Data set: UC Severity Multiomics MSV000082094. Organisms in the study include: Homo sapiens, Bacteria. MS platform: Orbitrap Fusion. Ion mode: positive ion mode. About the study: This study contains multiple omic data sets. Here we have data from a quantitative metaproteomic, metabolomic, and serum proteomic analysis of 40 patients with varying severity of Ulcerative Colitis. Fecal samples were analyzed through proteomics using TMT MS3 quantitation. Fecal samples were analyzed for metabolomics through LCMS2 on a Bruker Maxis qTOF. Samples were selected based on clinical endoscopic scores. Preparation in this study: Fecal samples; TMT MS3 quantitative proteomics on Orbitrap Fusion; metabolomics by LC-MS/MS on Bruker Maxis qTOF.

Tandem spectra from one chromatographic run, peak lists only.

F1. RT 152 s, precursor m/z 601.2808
[130.0520,10] / [147.0765,29]
[148.0796,6] / [155.0324,5]
[173.0915,5] / [181.0914,14]
[197.0587,5] / [201.1236,16]
[227.1048,6] / [229.1134,14]
[241.0803,5] / [244.1283,100]
[245.1287,12] / [338.1432,6]
[394.9924,6] / [395.1958,5]
[432.2260,6] / [599.3132,6]

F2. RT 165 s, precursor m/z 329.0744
[140.0486,4] / [192.0645,7]
[193.0750,7] / [196.0373,7]
[209.0672,9] / [221.0665,4]
[224.0312,9] / [237.0622,6]
[249.0634,31] / [250.0650,5]
[265.0581,36] / [266.0611,4]
[267.0712,11] / [283.0678,21]
[293.0522,100] / [294.0560,17]
[311.0628,51] / [312.0651,11]

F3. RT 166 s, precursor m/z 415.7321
[86.0974,13] / [110.0707,17]
[129.1012,34] / [157.0957,23]
[185.0905,32] / [185.1640,100]
[209.1384,30] / [213.1584,42]
[226.1188,18] / [230.1123,17]
[237.1344,21] / [244.1283,27]
[248.1583,16] / [256.1271,19]
[284.1227,30] / [363.1833,14]
[371.1528,20] / [412.2168,17]

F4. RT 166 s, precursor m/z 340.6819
[120.0812,62] / [129.0997,20]
[130.0850,13] / [144.0811,17]
[147.1109,31] / [155.0808,6]
[162.0889,29] / [171.1109,11]
[175.1057,13] / [181.0950,21]
[185.0901,7] / [199.1064,6]
[207.1113,100] / [208.1174,16]
[230.1526,8] / [248.1596,29]
[282.1422,9] / [296.1568,8]

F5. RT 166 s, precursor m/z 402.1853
[110.0715,53] / [136.0744,100]
[165.0526,27] / [173.1268,16]
[182.0791,61] / [187.1435,24]
[201.0837,36] / [209.1027,46]
[215.1390,20] / [217.1158,18]
[220.1070,19] / [248.1144,33]
[249.1286,15] / [266.1223,77]
[267.1310,29] / [337.1581,17]
[337.1903,35] / [394.1723,26]

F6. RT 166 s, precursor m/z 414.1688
[110.0715,16] / [129.1008,26]
[157.0948,13] / [185.0907,23]
[185.1637,100] / [201.1221,14]
[209.1382,21] / [213.1574,49]
[226.1156,22] / [230.1112,17]
[237.1330,15] / [244.1266,33]
[248.1579,25] / [256.1274,14]
[284.1199,28] / [363.1844,16]
[371.1531,19] / [412.2140,16]

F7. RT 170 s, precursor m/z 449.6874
[104.0528,12] / [110.0697,22]
[133.0607,11] / [166.0574,9]
[181.1070,22] / [192.0764,25]
[209.1022,100] / [209.1386,9]
[210.1062,8] / [213.0854,45]
[214.0866,10] / [217.1142,8]
[230.1113,86] / [231.1168,7]
[237.1326,11] / [247.1167,10]
[308.1663,17] / [423.1971,7]

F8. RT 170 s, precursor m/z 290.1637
[110.0713,100] / [111.0754,13]
[120.0771,14] / [122.0684,14]
[147.0414,21] / [152.0697,14]
[164.0817,15] / [175.0696,16]
[181.1105,23] / [188.0662,20]
[192.0760,14] / [205.9902,13]
[209.1068,18] / [233.1329,14]
[262.1303,13] / [273.0851,17]
[280.1399,24] / [288.1319,12]

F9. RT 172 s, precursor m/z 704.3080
[201.1225,10] / [231.0957,100]
[232.0995,12] / [286.1361,17]
[326.0957,11] / [332.1390,17]
[337.1492,7] / [343.1194,7]
[355.1610,8] / [361.1332,9]
[383.1512,7] / [384.1484,7]
[428.2111,9] / [438.1973,7]
[456.2047,16] / [457.2043,9]
[474.2163,12] / [668.2780,9]

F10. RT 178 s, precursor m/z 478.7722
[84.0808,13] / [120.0776,12]
[129.1011,31] / [130.0526,11]
[136.0734,20] / [178.0488,14]
[183.1451,14] / [186.1214,9]
[196.0593,70] / [217.1179,100]
[218.1216,14] / [226.1201,45]
[253.1287,11] / [279.1312,12]
[325.1879,31] / [412.2160,11]
[453.2838,10] / [477.2395,23]

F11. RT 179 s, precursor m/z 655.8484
[84.0820,7] / [166.0606,19]
[196.0535,6] / [209.1394,10]
[219.1289,7] / [220.1031,13]
[237.1322,100] / [238.1348,13]
[258.1412,7] / [332.2098,8]
[350.2122,48] / [351.2174,11]
[352.1865,6] / [451.2621,23]
[452.2622,10] / [484.2393,7]
[654.2850,6] / [655.8452,31]

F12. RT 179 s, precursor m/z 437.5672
[86.0975,24] / [110.0716,22]
[120.0674,31] / [129.1043,21]
[132.1020,27] / [166.0580,18]
[196.0588,14] / [199.1070,15]
[199.1792,18] / [209.1381,29]
[220.1094,34] / [223.0701,32]
[223.1541,15] / [227.1057,22]
[237.1325,91] / [245.1854,100]
[251.1482,18] / [350.2179,40]
